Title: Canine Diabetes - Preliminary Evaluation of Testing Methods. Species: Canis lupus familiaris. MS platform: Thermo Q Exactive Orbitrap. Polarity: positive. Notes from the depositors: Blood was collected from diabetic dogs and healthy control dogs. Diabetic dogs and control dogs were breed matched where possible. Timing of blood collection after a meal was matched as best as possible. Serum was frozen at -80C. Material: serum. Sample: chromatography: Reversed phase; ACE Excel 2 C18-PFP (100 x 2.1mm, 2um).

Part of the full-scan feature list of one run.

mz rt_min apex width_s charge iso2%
408.1479 6.10 2.8e5 3 - -
332.2484 6.10 2.8e5 3 2 -
353.0395 6.10 2.6e5 3 - -
133.0493 6.10 2.5e5 3 - -
154.0207 6.10 2.2e5 3 - -
314.1449 6.10 2.1e5 3 - -
307.0429 6.10 2.1e5 4 - -
140.0815 6.10 1.7e5 3 - -
257.0453 6.10 1.4e5 3 - -
195.0473 6.10 1.3e5 3 - -
215.1385 6.10 1.2e5 7 - -
157.0832 6.12 4.0e5 4 - -
248.1485 6.12 1.2e5 2 - -
166.0718 6.12 1.2e5 3 - -
113.0960 6.12 1.2e5 5 - -
124.0755 6.12 9.0e4 5 - -
116.5463 6.12 7.7e4 3 - -
135.1014 6.12 7.6e4 5 - -
171.0989 6.13 1.9e5 4 - -
131.9740 6.14 1.4e5 251 - -
160.0966 6.14 7.5e4 5 - -
262.1279 6.16 3.2e5 3 - -
256.0971 6.16 2.5e5 4 - -
153.0657 6.18 2.3e5 5 1 -
122.5470 6.18 1.9e5 8 - -
125.0709 6.18 9.5e4 5 - -
239.1019 6.18 8.5e4 3 - -
82.5371 6.20 6.2e5 32 - -
171.1122 6.20 2.7e5 6 - -
144.1018 6.20 1.1e5 4 - -
230.1389 6.20 1.1e5 4 - -
129.5361 6.20 9.6e4 3 - -
142.1224 6.20 7.9e4 3 - -
255.9434 6.20 7.8e4 20 - -
279.1001 6.21 1.7e5 3 - -
217.1903 6.21 1.4e5 3 - -
125.0596 6.21 1.4e5 3 - -
171.0053 6.21 7.9e4 16 - -
100.0327 6.22 5.5e5 131 - -
162.9977 6.22 4.1e5 114 - -
132.0034 6.22 3.0e5 121 - -
186.9559 6.22 2.7e5 147 - -
131.0813 6.22 2.4e5 33 - -
101.5276 6.22 2.1e5 89 - -
183.0621 6.22 1.7e5 3 - -
146.1169 6.22 1.0e5 3 - -
129.0657 6.22 9.9e4 58 - -
158.0026 6.24 6.2e5 92 - -
89.5067 6.24 6.2e5 10 - -
171.1023 6.25 1.0e6 4 - -
107.0489 6.25 8.4e5 4 - -
102.1276 6.25 6.2e5 12 - -
156.1373 6.25 2.7e5 6 - -
369.1101 6.25 2.2e5 2 - -
104.0615 6.25 2.2e5 4 - -
266.0100 6.25 1.7e5 4 - -
108.5364 6.25 1.7e5 6 - -
109.0744 6.25 1.7e5 3 - -
148.0755 6.25 1.5e5 4 - -
118.0648 6.25 1.3e5 4 - -
534.1892 6.25 1.2e5 3 - -
250.0378 6.26 9.3e5 4 1 -
77.0382 6.26 7.0e5 4 - -
91.0536 6.26 5.6e5 4 - -
79.0540 6.26 3.3e5 4 - -
210.0505 6.26 3.1e5 4 - -
166.3088 6.26 2.7e5 3 - -
167.1476 6.26 2.2e5 3 - -
82.0222 6.26 2.1e5 22 - -
121.0771 6.26 2.0e5 4 - -
190.0853 6.26 2.0e5 4 - -
155.0797 6.26 1.6e5 4 - -
121.0648 6.26 1.4e5 4 - -
143.5467 6.26 1.4e5 4 - -
132.0392 6.27 9.6e4 5 - -
78.0458 6.27 7.9e4 4 - -
129.0545 6.28 9.6e4 13 - -
118.1225 6.30 4.6e5 6 - -
90.5497 6.30 7.8e4 10 - -
293.0737 6.31 2.7e5 3 1 -
132.0203 6.31 9.1e4 3 - -
271.0918 6.32 2.8e5 3 - -
208.0998 6.34 2.3e5 3 - -
169.0968 6.35 7.5e5 4 - -
141.0423 6.35 1.4e5 3 - -
195.9679 6.35 7.5e4 38 - -
533.1596 6.36 4.8e5 2 - -
395.1528 6.36 3.3e5 4 - -
257.0990 6.36 3.1e5 3 - -
141.0532 6.36 3.1e5 3 - -
302.0974 6.36 2.2e5 3 - -
186.0506 6.36 2.0e5 3 - -
176.9715 6.36 1.8e5 195 - -
108.0807 6.36 1.3e5 13 - -
294.0478 6.36 9.5e4 4 - -
328.1380 6.38 1.4e5 4 1 -
161.0918 6.38 1.3e5 4 - -
195.0648 6.39 5.3e5 3 - -
211.1071 6.39 1.0e5 3 - -
83.0373 6.40 8.0e4 56 - -
222.0786 6.42 9.2e4 3 - -
178.0893 6.43 2.3e5 5 - -
200.0711 6.43 1.9e5 5 - -
185.6263 6.45 2.7e5 5 2 -
157.1333 6.45 1.4e5 3 - -
125.0707 6.45 9.4e4 5 - -
157.0832 6.46 1.0e6 9 - -
82.5371 6.46 6.5e5 81 - -
123.0803 6.46 3.4e5 10 - -
219.1334 6.46 1.1e5 4 - -
100.1119 6.46 8.0e4 5 - -
77.9985 6.48 1.7e5 15 - -
116.5465 6.48 1.0e5 7 - -
156.9657 6.48 9.7e4 80 - -
152.1278 6.48 7.9e4 7 - -
136.0755 6.50 8.2e5 4 - -
231.0734 6.50 2.5e5 3 - -
163.0863 6.50 2.4e5 3 - -
94.0649 6.50 2.1e5 4 - -
120.0439 6.50 2.0e5 3 - -
146.0597 6.50 1.9e5 3 - -
180.1015 6.50 1.8e5 4 - -
115.0389 6.50 1.8e5 6 - -
293.0436 6.50 1.4e5 3 - -
273.2529 6.50 1.1e5 14 1 -
255.0970 6.50 1.0e5 3 - -
216.0991 6.50 7.9e4 5 - -
118.0651 6.50 7.8e4 6 - -
153.5415 6.50 7.6e4 3 - -
202.1434 6.51 3.8e5 3 - -
160.0966 6.51 1.5e5 3 - -
117.0908 6.53 8.0e4 8 - -
140.1068 6.54 2.0e5 9 1 -
128.1250 6.54 1.7e5 14 - -
77.9985 6.54 1.4e5 3 - -
83.5358 6.57 1.0e5 111 - -
208.0998 6.58 3.2e5 3 - -
186.1485 6.58 1.5e5 3 - -
90.5483 6.58 1.2e5 25 - -
255.2424 6.59 1.0e5 15 1 -
159.1125 6.59 8.5e4 3 - -
130.0861 6.61 1.2e5 4 - -
145.0857 6.61 1.1e5 4 - -
190.9926 6.61 9.4e4 100 - -
287.0730 6.62 3.1e5 3 - -
159.0544 6.62 2.5e5 2 - -
144.1017 6.62 2.4e5 6 - -
282.1177 6.62 1.3e5 2 - -
190.1070 6.62 1.0e5 4 - -
203.1387 6.62 8.4e4 3 - -
152.0703 6.62 8.2e4 3 - -
125.1072 6.62 8.1e4 5 - -
150.0491 6.63 5.6e5 2 - -
171.1124 6.63 4.8e5 4 1 -
119.0491 6.63 3.3e5 3 - -
99.0804 6.63 2.1e5 3 - -
180.0627 6.63 1.7e5 9 - -
128.0542 6.63 1.6e5 3 - -
139.5441 6.63 1.2e5 8 - -
112.0755 6.63 1.1e5 11 - -
166.1224 6.63 1.0e5 14 - -
438.4161 6.63 8.8e4 8 1 -
107.5411 6.63 8.0e4 3 - -
88.0393 6.63 7.7e4 12 - -
212.1488 6.65 6.5e5 2 - -
99.0138 6.65 3.0e5 97 - -
134.0445 6.65 2.0e5 3 - -
224.1103 6.66 9.5e4 2 - -
146.0597 6.68 3.2e5 2 - -
211.1072 6.68 1.3e5 3 - -
90.5065 6.68 9.4e4 4 - -
143.0393 6.69 4.6e5 103 - -
320.0959 6.69 1.5e5 2 - -
291.1001 6.69 1.2e5 6 - -
206.2061 6.70 5.9e5 13 2 -
82.0222 6.70 3.1e5 33 - -
137.8066 6.70 2.9e5 13 3 -
176.0915 6.70 1.1e5 3 - -
160.0966 6.70 8.5e4 5 - -
85.0759 6.70 7.8e4 70 - -
298.1140 6.72 1.4e5 3 - -
154.0495 6.72 1.0e5 3 - -
190.1435 6.72 9.0e4 4 - -
151.0612 6.73 7.4e5 3 - -
283.1030 6.73 6.5e5 3 - -
227.1020 6.73 3.4e5 4 - -
100.1120 6.73 2.2e5 4 - -
367.1491 6.73 2.1e5 3 - -
234.1233 6.73 1.3e5 7 - -
202.1433 6.74 6.5e5 3 - -
174.0547 6.74 8.0e4 3 - -
233.0915 6.76 3.7e5 3 - -
146.0809 6.76 2.6e5 4 - -
133.5441 6.76 1.7e5 4 - -
91.5237 6.76 1.6e5 35 - -
209.1015 6.77 1.6e5 5 - -
247.1659 6.77 1.5e5 13 - -
170.0808 6.77 1.4e5 3 - -
147.0761 6.77 1.2e5 11 - -
90.5064 6.79 8.8e4 10 - -
